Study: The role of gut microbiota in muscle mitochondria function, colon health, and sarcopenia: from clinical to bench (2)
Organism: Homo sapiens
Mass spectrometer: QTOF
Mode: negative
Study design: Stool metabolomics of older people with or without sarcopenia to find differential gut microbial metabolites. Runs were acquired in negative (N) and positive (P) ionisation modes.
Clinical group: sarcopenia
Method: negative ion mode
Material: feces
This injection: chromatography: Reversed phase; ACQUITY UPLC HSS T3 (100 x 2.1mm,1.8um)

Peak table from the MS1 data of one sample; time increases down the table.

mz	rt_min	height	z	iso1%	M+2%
151.040	2.79	6.5e2	-	-	-
345.886	2.79	5.2e2	-	-	-
363.107	2.79	4.5e2	-	-	-
203.031	2.79	4.1e2	-	-	-
413.111	2.80	6.9e2	-	-	-
120.997	2.80	3.3e2	-	-	-
514.891	2.80	2.8e2	-	-	-
475.986	2.81	5.0e2	-	-	-
343.198	2.81	4.7e2	-	-	-
363.941	2.81	2.8e2	-	-	-
316.187	2.82	3.9e2	-	-	-
317.156	2.82	3.8e2	-	-	-
189.858	2.82	4.2e2	-	-	-
440.182	2.83	7.4e2	-	-	-
136.077	2.83	6.3e2	-	-	-
217.862	2.83	3.0e2	-	-	-
165.020	2.84	5.2e2	-	-	-
236.056	2.84	4.9e2	-	-	-
145.051	2.84	3.7e2	-	-	-
354.129	2.85	1.0e3	-	-	-
138.056	2.85	1.0e3	-	-	-
291.134	2.85	7.4e2	-	-	-
418.015	2.85	4.8e2	-	-	-
259.028	2.85	3.9e2	-	-	-
329.126	2.86	8.9e2	-	-	-
327.110	2.86	4.0e2	-	-	-
357.060	2.87	4.6e2	-	-	-
184.882	2.87	4.2e2	-	-	-
359.076	2.87	4.8e2	-	-	-
472.244	2.88	6.8e2	-	-	-
358.198	2.88	4.2e2	-	-	-
145.862	2.89	4.1e2	-	-	-
194.956	2.89	3.2e2	-	-	-
124.041	2.91	4.3e2	-	-	-
210.900	2.92	4.1e2	-	-	-
181.839	2.92	3.2e2	-	-	-
186.856	2.92	3.1e2	-	-	-
267.066	2.92	1.1e3	-	-	-
269.082	2.92	3.8e2	-	-	-
215.083	2.93	6.9e2	-	-	-
130.944	2.94	3.3e2	-	-	-
220.849	2.94	3.0e2	-	-	-
363.941	2.95	2.6e2	-	-	-
344.182	2.96	4.8e2	-	-	-
201.025	2.97	3.9e2	-	-	-
186.882	2.97	3.3e2	-	-	-
119.018	2.97	4.3e2	-	-	-
180.831	2.98	3.6e2	-	-	-
185.875	2.99	3.6e2	-	-	-
243.124	2.99	3.0e2	-	-	-
955.969	2.99	2.7e2	-	-	-
243.171	3.01	5.4e2	-	-	-
393.893	3.01	3.4e2	-	-	-
172.991	3.02	5.0e2	-	-	-
227.904	3.02	2.5e2	-	-	-
241.041	3.02	8.8e2	-	-	-
214.879	3.02	3.6e2	-	-	-
119.037	3.02	2.9e2	-	-	-
363.942	3.02	2.6e2	-	-	-
303.031	3.03	1.0e3	-	-	-
347.918	3.03	7.4e2	-	-	-
389.152	3.03	5.8e2	-	-	-
325.957	3.03	5.4e2	-	-	-
265.085	3.04	6.8e2	-	-	-
160.040	3.04	6.4e2	-	-	-
82.071	3.04	5.9e2	-	-	-
344.045	3.04	5.0e2	-	-	-
341.071	3.04	3.9e2	-	-	-
243.038	3.04	3.7e2	-	-	-
327.954	3.04	3.6e2	-	-	-
344.182	3.04	3.5e2	-	-	-
230.102	3.05	5.7e2	-	-	-
220.847	3.05	3.5e2	-	-	-
363.117	3.06	5.0e2	-	-	-
97.960	3.06	3.5e2	-	-	-
181.050	3.07	8.9e2	-	-	-
135.046	3.07	6.6e2	-	-	-
217.851	3.07	3.2e2	-	-	-
245.034	3.09	7.4e2	-	-	-
169.049	3.09	4.3e2	-	-	-
121.029	3.11	8.0e2	-	-	-
254.949	3.11	3.1e2	-	-	-
315.876	3.11	7.5e2	-	-	-
236.018	3.11	3.4e2	-	-	-
279.137	3.12	6.4e2	-	-	-
233.043	3.12	4.9e2	-	-	-
187.098	3.13	4.9e2	-	-	-
169.087	3.14	5.3e2	-	-	-
111.082	3.15	3.4e2	-	-	-
245.895	3.16	3.6e2	-	-	-
411.106	3.16	9.8e2	-	-	-
375.130	3.16	8.0e2	-	-	-
255.088	3.16	7.3e2	-	-	-
201.025	3.16	3.4e2	-	-	-
179.035	3.16	2.8e2	-	-	-
438.126	3.17	6.2e2	-	-	-
562.199	3.17	4.7e2	-	-	-
384.934	3.17	4.7e2	-	-	-
181.839	3.18	3.6e2	-	-	-
210.900	3.18	3.0e2	-	-	-
173.013	3.18	2.9e2	-	-	-
283.082	3.19	8.2e2	-	-	-
220.062	3.19	4.6e2	-	-	-
254.949	3.19	3.1e2	-	-	-
514.892	3.21	2.5e2	-	-	-
185.875	3.21	3.9e2	-	-	-
186.883	3.22	2.8e2	-	-	-
177.845	3.23	8.7e2	-	-	-
281.042	3.23	8.0e2	-	-	-
254.103	3.23	6.9e2	-	-	-
113.989	3.23	2.7e2	-	-	-
231.069	3.24	1.1e3	-	-	-
323.144	3.24	4.7e2	-	-	-
301.165	3.25	8.6e2	-	-	-
348.165	3.25	6.1e2	-	-	-
446.011	3.25	5.5e2	-	-	-
448.009	3.25	5.4e2	-	-	-
234.080	3.25	5.0e2	-	-	-
119.037	3.25	2.6e2	-	-	-
295.129	3.26	9.6e2	-	-	-
333.134	3.26	4.8e2	-	-	-
167.035	3.26	9.9e2	-	-	-
222.830	3.26	7.3e2	-	-	-
152.011	3.26	4.5e2	-	-	-
227.129	3.28	8.4e2	-	-	-
357.214	3.28	3.1e2	-	-	-
281.066	3.28	3.0e2	-	-	-
330.203	3.30	4.0e2	-	-	-
343.082	3.31	3.7e2	-	-	-
983.989	3.31	3.5e2	-	-	-
197.046	3.32	5.5e2	-	-	-
391.951	3.32	4.1e2	-	-	-
245.896	3.32	3.4e2	-	-	-
371.900	3.34	7.5e2	-	-	-
163.076	3.34	5.7e2	-	-	-
137.025	3.34	4.4e2	-	-	-
181.050	3.34	4.2e2	-	-	-
514.892	3.34	3.3e2	-	-	-
307.166	3.35	7.9e2	-	-	-
159.066	3.35	7.2e2	-	-	-
343.142	3.35	6.5e2	-	-	-
370.161	3.35	6.5e2	-	-	-
316.095	3.35	4.3e2	-	-	-
122.036	3.35	3.4e2	-	-	-
315.875	3.36	7.9e2	-	-	-
151.040	3.36	7.8e2	-	-	-
343.114	3.36	6.9e2	-	-	-
106.043	3.36	6.9e2	-	-	-
236.018	3.36	5.2e2	-	-	-
180.068	3.36	4.3e2	-	-	-
258.053	3.36	4.2e2	-	-	-
109.030	3.36	3.1e2	-	-	-
93.035	3.36	1.1e3	-	-	-
152.036	3.36	1.0e3	-	-	-
335.925	3.36	5.5e2	-	-	-
233.043	3.36	5.3e2	-	-	-
337.922	3.36	4.9e2	-	-	-
97.961	3.36	3.8e2	-	-	-
217.852	3.36	3.5e2	-	-	-
357.214	3.36	3.4e2	-	-	-
111.046	3.36	3.3e2	-	-	-
186.856	3.36	2.7e2	-	-	-
345.109	3.37	6.8e2	-	-	-
277.155	3.37	4.5e2	-	-	-
309.030	3.37	3.4e2	-	-	-
119.037	3.37	3.2e2	-	-	-
257.130	3.38	6.7e2	-	-	-
87.045	3.38	3.5e2	-	-	-
327.071	3.39	7.9e2	-	-	-
239.093	3.39	7.5e2	-	-	-
221.046	3.39	7.0e2	-	-	-
362.145	3.40	9.3e2	-	-	-
244.064	3.40	6.5e2	-	-	-
172.099	3.40	5.8e2	-	-	-
459.990	3.40	4.5e2	-	-	-
393.893	3.40	4.2e2	-	-	-
209.081	3.40	3.4e2	-	-	-
1036.991	3.40	3.0e2	-	-	-
335.126	3.41	6.4e2	-	-	-
254.949	3.41	3.4e2	-	-	-
585.323	3.41	4.1e2	-	-	-
195.768	3.41	3.8e2	-	-	-
232.975	3.41	2.8e2	-	-	-
357.131	3.42	6.1e2	-	-	-
363.942	3.42	2.8e2	-	-	-
184.883	3.43	4.7e2	-	-	-
131.071	3.44	7.5e2	-	-	-
291.989	3.44	3.8e2	-	-	-
119.037	3.46	4.7e2	-	-	-
185.038	3.48	6.2e2	-	-	-
194.956	3.48	2.9e2	-	-	-
315.108	3.49	9.3e2	-	-	-
201.025	3.49	3.1e2	-	-	-
388.001	3.49	2.8e2	-	-	-
983.991	3.49	2.6e2	-	-	-
127.077	3.50	7.1e2	-	-	-
544.243	3.51	1.1e3	1	30	-
135.045	3.51	9.5e2	-	-	-
244.065	3.51	8.8e2	-	-	-
305.914	3.51	7.5e2	-	-	-
